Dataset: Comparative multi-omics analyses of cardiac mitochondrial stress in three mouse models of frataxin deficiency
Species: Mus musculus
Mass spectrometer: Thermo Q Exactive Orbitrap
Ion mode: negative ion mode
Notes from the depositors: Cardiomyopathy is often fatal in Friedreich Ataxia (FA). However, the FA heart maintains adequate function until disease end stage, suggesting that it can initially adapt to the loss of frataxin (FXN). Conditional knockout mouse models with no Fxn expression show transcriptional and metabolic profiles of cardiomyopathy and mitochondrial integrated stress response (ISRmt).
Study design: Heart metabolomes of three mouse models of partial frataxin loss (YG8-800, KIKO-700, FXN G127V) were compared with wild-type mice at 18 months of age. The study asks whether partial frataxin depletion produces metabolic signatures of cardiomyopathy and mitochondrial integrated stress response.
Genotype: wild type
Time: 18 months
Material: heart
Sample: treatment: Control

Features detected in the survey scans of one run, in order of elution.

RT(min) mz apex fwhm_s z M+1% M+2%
10.06 72.009 1.5e5 12 - - -
10.06 119.048 7.9e4 8 - - -
10.06 310.078 7.4e4 8 - - -
10.06 202.083 7.3e4 8 - - -
10.06 214.039 6.4e4 8 - - -
10.06 173.045 5.7e4 30 - - -
10.06 136.051 5.5e4 8 - - -
10.06 285.132 5.2e4 6 - - -
10.06 227.092 4.4e4 16 - - -
10.06 490.220 4.3e4 6 - - -
10.06 416.201 4.2e4 6 - - -
10.06 215.092 4.2e4 30 - - -
10.06 328.079 3.9e4 7 - - -
10.06 150.001 3.8e4 13 - - -
10.06 188.068 2.8e4 5 - - -
10.08 271.102 1.5e5 8 - - -
10.08 170.043 1.4e5 10 - - -
10.08 132.030 1.2e5 11 - - -
10.08 98.967 9.2e4 16 - - -
10.08 381.132 7.0e4 7 - - -
10.08 239.040 6.8e4 7 - - -
10.08 295.102 5.9e4 6 - - -
10.08 383.150 4.4e4 6 - - -
10.08 341.072 3.5e4 8 - - -
10.08 236.077 3.2e4 13 - - -
10.08 119.030 2.9e4 15 - - -
10.08 160.025 2.8e4 15 - - -
10.08 110.072 2.4e4 6 - - -
10.08 175.025 2.3e4 10 - - -
10.08 250.145 1.9e4 15 - - -
10.10 237.124 2.2e5 20 1 13 -
10.10 331.113 2.1e5 6 - - -
10.10 161.045 1.9e5 44 - - -
10.10 212.021 9.5e4 5 - - -
10.10 184.061 9.5e4 19 - - -
10.10 159.041 7.1e4 10 - - -
10.10 174.041 6.2e4 13 - - -
10.10 156.998 5.0e4 98 - - -
10.10 200.054 4.5e4 7 - - -
10.10 264.058 3.7e4 7 - - -
10.10 115.921 3.2e4 6 - - -
10.10 243.087 3.2e4 11 - - -
10.10 268.104 3.1e4 5 - - -
10.10 135.020 2.8e4 13 - - -
10.10 139.007 2.5e4 7 - - -
10.10 208.054 2.1e4 11 - - -
10.12 301.059 2.8e5 6 - - -
10.12 226.996 2.7e5 9 - - -
10.12 140.986 1.9e5 30 - - -
10.12 113.024 1.8e5 216 - - -
10.12 94.981 1.7e5 17 - - -
10.12 292.016 1.4e5 7 - - -
10.12 328.027 1.4e5 7 - - -
10.12 137.987 1.4e5 43 - - -
10.12 217.058 1.3e5 10 - - -
10.12 353.096 1.1e5 6 - - -
10.12 166.018 1.0e5 22 - - -
10.12 236.065 9.5e4 7 - - -
10.12 161.009 8.5e4 25 - - -
10.12 228.993 6.6e4 11 - - -
10.12 154.015 6.6e4 19 - - -
10.12 136.991 6.6e4 51 - - -
10.12 184.028 6.1e4 9 - - -
10.12 71.014 5.8e4 39 - - -
10.12 190.039 4.1e4 5 - - -
10.12 189.077 3.9e4 16 - - -
10.12 187.061 3.8e4 34 - - -
10.12 130.957 3.5e4 7 - - -
10.12 193.024 3.0e4 24 - - -
10.12 102.028 2.8e4 18 - - -
10.12 176.020 2.8e4 7 - - -
10.12 149.061 2.1e4 10 - - -
10.14 260.114 2.0e5 9 - - -
10.14 242.052 1.7e5 10 - - -
10.14 181.966 1.4e5 7 - - -
10.14 116.929 1.1e5 13 - - -
10.14 208.985 1.1e5 9 - - -
10.14 232.979 8.4e4 7 - - -
10.14 99.006 8.4e4 13 - - -
10.14 110.036 8.3e4 26 - - -
10.14 148.033 7.0e4 39 - - -
10.14 183.963 4.2e4 5 - - -
10.14 170.082 4.0e4 102 - - -
10.14 173.957 3.8e4 6 - - -
10.14 209.934 3.5e4 5 - - -
10.14 144.038 2.8e4 33 - - -
10.14 130.999 2.4e4 12 - - -
10.14 253.217 2.4e4 25 - - -
10.16 304.071 2.8e5 7 - - -
10.16 226.039 2.3e5 11 - - -
10.16 167.013 2.2e5 9 - - -
10.16 194.906 2.1e5 9 - - -
10.16 210.931 1.6e5 6 - - -
10.16 235.953 1.5e5 7 - - -
10.16 191.067 1.4e5 9 - - -
10.16 335.095 8.3e4 23 - - -
10.16 254.015 7.6e4 11 - - -
10.16 255.009 4.8e4 6 - - -
10.16 195.906 4.5e4 5 - - -
10.16 285.113 3.6e4 5 - - -
10.16 154.947 3.3e4 6 - - -
10.16 174.955 2.4e4 6 - - -
10.16 172.025 2.4e4 15 - - -
10.16 232.046 2.4e4 12 - - -
10.16 92.034 1.9e4 13 - - -
10.18 79.957 2.6e5 5 - - -
10.18 418.001 1.5e5 5 - - -
10.18 300.039 1.3e5 41 - - -
10.18 273.000 1.2e5 8 - - -
10.18 161.057 1.0e5 9 - - -
10.18 299.969 8.1e4 6 - - -
10.18 375.950 7.1e4 5 - - -
10.18 286.978 7.1e4 7 - - -
10.18 505.106 6.9e4 6 - - -
10.18 190.014 5.6e4 25 - - -
10.18 272.008 5.4e4 6 - - -
10.18 543.016 5.4e4 6 - - -
10.18 406.902 4.5e4 11 - - -
10.18 396.006 3.7e4 5 - - -
10.18 392.039 3.2e4 5 - - -
10.18 106.041 3.0e4 12 - - -
10.18 143.021 2.5e4 19 - - -
10.18 270.065 2.4e4 5 - - -
10.18 126.905 2.4e4 6 - - -
10.18 334.992 2.4e4 8 - - -
10.20 298.972 8.9e4 6 - - -
10.20 630.121 6.8e4 6 - - -
10.20 396.018 5.8e4 10 - - -
10.20 401.946 5.1e4 5 - - -
10.20 522.035 3.2e4 5 - - -
10.20 242.103 2.5e4 12 - - -
10.20 114.003 2.1e4 8 - - -
10.20 98.036 2.0e4 6 - - -
10.20 169.025 1.9e4 11 - - -
10.22 771.062 9.5e4 7 - - -
10.22 156.001 7.1e4 99 - - -
10.22 372.971 4.6e4 7 - - -
10.22 215.056 4.6e4 18 - - -
10.22 164.000 3.7e4 8 - - -
10.22 523.028 3.6e4 7 - - -
10.22 316.980 3.6e4 7 - - -
10.22 170.046 3.5e4 12 - - -
10.22 212.979 3.0e4 12 - - -
10.22 620.087 2.9e4 5 - - -
10.22 773.058 2.9e4 5 - - -
10.22 146.013 2.4e4 13 - - -
10.22 116.043 2.3e4 11 - - -
10.22 129.970 2.3e4 6 - - -
10.22 97.041 2.3e4 8 - - -
10.24 294.993 2.2e5 18 - - -
10.24 370.058 1.7e5 8 - - -
10.24 218.030 1.2e5 16 - - -
10.24 896.077 8.4e4 6 - - -
10.24 298.023 3.8e4 6 - - -
10.24 223.932 3.3e4 5 - - -
10.24 180.030 3.1e4 11 - - -
10.24 898.072 2.9e4 7 - - -
10.24 129.092 2.6e4 22 - - -
10.24 100.040 2.4e4 18 - - -
10.26 127.006 1.2e5 6 - - -
10.26 316.034 9.5e4 10 - - -
10.26 293.997 5.8e4 7 - - -
10.26 176.035 2.9e4 11 - - -
10.26 291.027 2.8e4 13 - - -
10.26 118.005 2.6e4 11 - - -
10.28 134.895 1.1e5 11 - - -
10.28 947.593 3.6e4 5 - - -
10.28 152.047 3.3e4 19 - - -
10.30 123.990 2.4e5 13 - - -
10.32 182.032 6.8e4 8 - - -
10.32 303.058 4.9e4 4 - - -
10.34 260.044 7.4e4 8 - - -
10.34 205.071 6.4e4 18 - - -
10.36 249.004 1.7e5 11 - - -
10.36 81.953 1.4e5 7 - - -
10.36 253.014 1.2e5 9 - - -
10.36 279.053 1.2e5 7 - - -
10.36 813.087 1.0e5 7 2 49 -
10.36 503.043 9.4e4 8 - - -
10.36 253.022 8.1e4 9 - - -
10.36 79.955 7.9e4 6 - - -
10.36 266.019 7.6e4 18 - - -
10.36 119.038 4.8e4 19 - - -
10.38 128.007 1.6e5 11 - - -
10.38 93.973 1.3e5 11 - - -
10.38 376.032 1.1e5 7 - - -
10.38 999.611 6.1e4 13 - - -
10.40 145.054 2.7e5 12 - - -
10.40 936.602 2.2e5 14 2 59 -
10.40 106.981 1.9e5 13 - - -
10.40 811.588 1.5e5 15 1 63 34
10.40 874.596 1.4e5 11 - - -
10.40 83.234 4.9e4 8 - - -
10.40 252.015 3.6e4 12 - - -
10.42 123.673 1.6e5 12 - - -
10.44 145.017 1.8e5 8 - - -
10.44 113.055 1.2e5 26 - - -
10.44 812.089 4.2e4 13 - - -
10.45 937.601 1.7e5 13 2 63 -
10.45 136.033 1.2e5 9 - - -
10.45 133.052 7.9e4 186 - - -
10.45 97.041 7.5e4 4 - - -
10.45 121.039 5.9e4 178 - - -
10.47 123.989 1.1e5 7 - - -
10.47 207.044 8.6e4 11 - - -
10.47 107.025 7.8e4 5 - - -
10.47 875.594 7.4e4 15 - - -
10.47 128.010 4.9e4 7 - - -
10.47 316.034 3.1e4 8 - - -
10.49 214.048 2.0e5 8 - - -
10.49 101.072 1.1e5 9 - - -
10.49 394.102 8.1e4 19 - - -
10.49 182.986 4.5e4 6 - - -
10.49 131.071 4.5e4 19 - - -
10.51 163.025 2.5e5 37 - - -
10.51 122.025 1.9e5 188 - - -
10.51 115.921 5.2e4 5 - - -
10.51 808.118 5.1e4 7 - - -
10.51 896.076 4.8e4 9 - - -
10.53 256.050 2.8e5 10 - - -
10.53 521.033 2.7e5 7 - - -
10.53 415.103 2.5e5 8 1 16 -
10.53 227.065 2.3e5 13 - - -
10.53 646.048 1.3e5 8 - - -
10.53 272.089 1.3e5 7 - - -
10.53 771.062 9.8e4 7 - - -
10.53 173.082 6.6e4 27 - - -
10.53 167.043 6.0e4 6 - - -
10.53 244.987 4.6e4 10 - - -
10.53 108.046 3.5e4 16 - - -
10.53 391.021 3.5e4 8 - - -
10.53 129.092 3.0e4 17 - - -
10.53 182.009 2.9e4 13 - - -
10.55 507.089 2.7e5 8 1 17 17
10.55 313.113 1.5e5 7 - - -
10.55 290.088 7.9e4 11 - - -
10.55 396.018 7.9e4 6 - - -
10.55 286.978 7.6e4 10 - - -
10.55 116.929 5.9e4 11 - - -
10.55 217.003 5.2e4 16 - - -
10.55 523.029 4.5e4 5 - - -
10.55 396.006 4.1e4 5 - - -
10.55 208.058 3.8e4 6 - - -
10.55 279.077 3.7e4 8 - - -
10.55 168.989 3.1e4 16 - - -
10.55 166.014 3.0e4 10 - - -
10.55 178.051 2.7e4 9 - - -
10.55 171.030 2.3e4 9 - - -
10.57 181.039 2.4e5 10 - - -
10.57 418.001 1.5e5 6 - - -
10.57 433.113 1.3e5 7 - - -
10.57 319.027 1.1e5 6 - - -
10.57 543.016 9.2e4 6 - - -
10.57 439.055 8.6e4 5 - - -
10.57 345.070 7.9e4 7 - - -
10.57 357.178 5.4e4 9 - - -
10.57 215.056 5.0e4 34 - - -
10.57 482.192 4.6e4 5 - - -
10.57 228.099 4.6e4 6 - - -
10.57 202.026 3.7e4 16 - - -
10.57 138.031 3.6e4 34 - - -
10.57 406.902 3.3e4 9 - - -
10.57 254.034 3.2e4 10 - - -
10.57 417.060 2.7e4 5 - - -
10.57 121.972 2.7e4 8 - - -
10.59 203.020 1.2e5 7 - - -
10.59 183.035 8.2e4 10 - - -
10.59 156.991 8.1e4 16 - - -
10.59 235.954 7.8e4 6 - - -
10.59 432.129 6.9e4 10 - - -
10.59 326.065 6.7e4 9 - - -
10.59 345.998 6.0e4 6 - - -
10.59 375.950 5.4e4 6 - - -
10.59 205.018 4.1e4 6 - - -
10.59 456.086 3.9e4 10 - - -
10.59 371.974 2.5e4 7 - - -
10.59 291.027 2.5e4 11 - - -
10.59 164.000 2.1e4 7 - - -
10.61 99.006 8.3e4 12 - - -
10.61 235.990 6.0e4 11 - - -
10.61 299.969 5.5e4 9 - - -
10.61 298.972 4.7e4 6 - - -
10.61 328.963 4.3e4 6 - - -
10.61 150.001 4.2e4 23 - - -
10.61 195.906 3.9e4 7 - - -
10.61 112.023 2.7e4 13 - - -
10.61 163.040 2.3e4 9 - - -
10.61 148.015 2.2e4 9 - - -
10.64 194.906 2.2e5 10 - - -
10.64 343.124 1.8e5 11 1 14 -
10.64 105.960 1.8e5 152 - - -
10.64 127.999 1.3e5 19 - - -
10.64 284.941 1.3e5 7 - - -
10.64 183.963 1.2e5 10 - - -
10.64 140.986 1.2e5 19 - - -
10.64 134.000 9.8e4 167 - - -
10.64 372.971 9.3e4 10 - - -
10.64 94.981 9.3e4 15 - - -
10.64 168.005 3.8e4 11 - - -
10.64 316.981 3.4e4 10 - - -
10.64 149.988 3.2e4 11 - - -
10.64 278.043 3.0e4 6 - - -
10.64 257.972 2.9e4 5 - - -
10.64 119.030 2.8e4 9 - - -
10.64 406.120 2.8e4 7 - - -
10.64 169.087 2.5e4 7 - - -
10.64 201.040 2.4e4 5 - - -
10.66 184.061 1.7e5 35 - - -
10.66 312.999 1.2e5 10 - - -
10.66 138.971 5.2e4 16 - - -
10.66 112.972 4.7e4 9 - - -
10.66 912.131 4.6e4 10 - - -
10.66 291.044 3.6e4 5 - - -
10.66 164.994 3.5e4 15 - - -
10.66 334.991 3.4e4 7 - - -
10.66 177.032 2.6e4 13 - - -
10.68 350.114 1.5e5 10 - - -
10.68 809.097 1.2e5 7 1 33 -
10.68 455.108 1.1e5 9 - - -
10.68 189.005 7.9e4 7 - - -
10.68 136.991 7.7e4 39 - - -
10.68 293.997 7.2e4 15 - - -
10.68 390.981 5.9e4 9 - - -
10.68 151.018 4.9e4 7 - - -
10.68 88.988 4.8e4 16 - - -
10.68 399.010 4.7e4 9 - - -
10.68 239.004 4.5e4 37 - - -
10.68 862.110 3.4e4 6 - - -
10.68 138.982 3.2e4 13 - - -
10.68 115.023 2.7e4 7 - - -
10.68 134.025 2.5e4 11 - - -
10.70 166.029 2.4e5 13 - - -
10.70 242.034 2.0e5 9 - - -
10.70 133.014 1.7e5 37 - - -
10.70 137.987 1.1e5 18 - - -
10.70 466.123 9.6e4 11 - - -
10.70 354.956 8.8e4 10 - - -
10.70 210.044 5.3e4 10 - - -
10.70 119.039 3.0e4 9 - - -
10.70 177.048 2.3e4 10 - - -
10.72 140.072 2.4e5 39 - - -
10.72 159.041 1.9e5 23 - - -
10.72 300.039 1.9e5 32 - - -
10.72 135.895 1.3e5 23 - - -
10.72 179.020 6.8e4 21 - - -
10.72 132.900 5.4e4 24 - - -
10.72 71.014 4.8e4 35 - - -
10.72 137.892 4.5e4 19 - - -
10.72 152.002 4.1e4 18 - - -
10.72 210.983 3.8e4 6 - - -
10.72 204.015 3.7e4 11 - - -
10.72 187.061 3.5e4 16 - - -
10.72 244.010 2.7e4 10 - - -
10.72 155.010 2.5e4 11 - - -
10.74 132.954 2.8e5 6 - - -
10.74 115.004 1.5e5 24 - - -
10.74 226.012 1.2e5 19 - - -
10.74 207.015 9.4e4 35 - - -
10.74 258.968 9.2e4 11 - - -
10.74 201.077 7.6e4 10 - - -
10.74 189.077 7.2e4 23 - - -
10.74 245.114 7.0e4 10 - - -
10.74 206.030 6.1e4 22 - - -
10.74 193.024 4.8e4 27 - - -
10.74 166.018 3.9e4 13 - - -
10.74 167.837 3.8e4 17 - - -
10.74 228.009 3.6e4 5 - - -
10.74 124.991 3.6e4 13 - - -
10.74 216.088 3.5e4 5 - - -
10.74 238.108 3.2e4 17 - - -
10.76 231.099 2.3e5 18 - - -
10.76 73.570 1.8e5 12 - - -
10.76 273.109 1.3e5 6 - - -
10.76 169.020 1.3e5 7 - - -
10.76 321.049 1.1e5 7 - - -
10.76 215.033 8.5e4 10 - - -
10.76 132.043 7.8e4 11 - - -
10.76 73.569 7.5e4 12 - - -
10.76 160.061 7.5e4 13 - - -
10.76 277.051 7.1e4 13 - - -
10.76 417.180 5.7e4 16 - - -
10.76 130.015 5.5e4 23 - - -
10.76 305.064 5.1e4 18 - - -
10.76 142.014 3.5e4 32 - - -
10.76 73.681 3.3e4 7 - - -
10.76 83.014 3.0e4 24 - - -
10.78 275.054 2.3e5 13 - - -
10.78 542.071 2.0e5 7 - - -
10.78 258.065 1.7e5 7 - - -
10.78 264.109 1.4e5 10 - - -
10.78 260.089 9.4e4 8 - - -
10.78 183.035 8.1e4 11 - - -
10.78 202.083 7.8e4 7 - - -
10.78 347.075 7.5e4 11 - - -
10.78 300.085 6.9e4 7 - - -
10.78 162.041 6.2e4 18 - - -
10.78 311.038 5.9e4 13 - - -
10.78 302.082 5.5e4 6 - - -
10.78 426.022 5.0e4 5 - - -
10.78 118.969 4.1e4 25 - - -
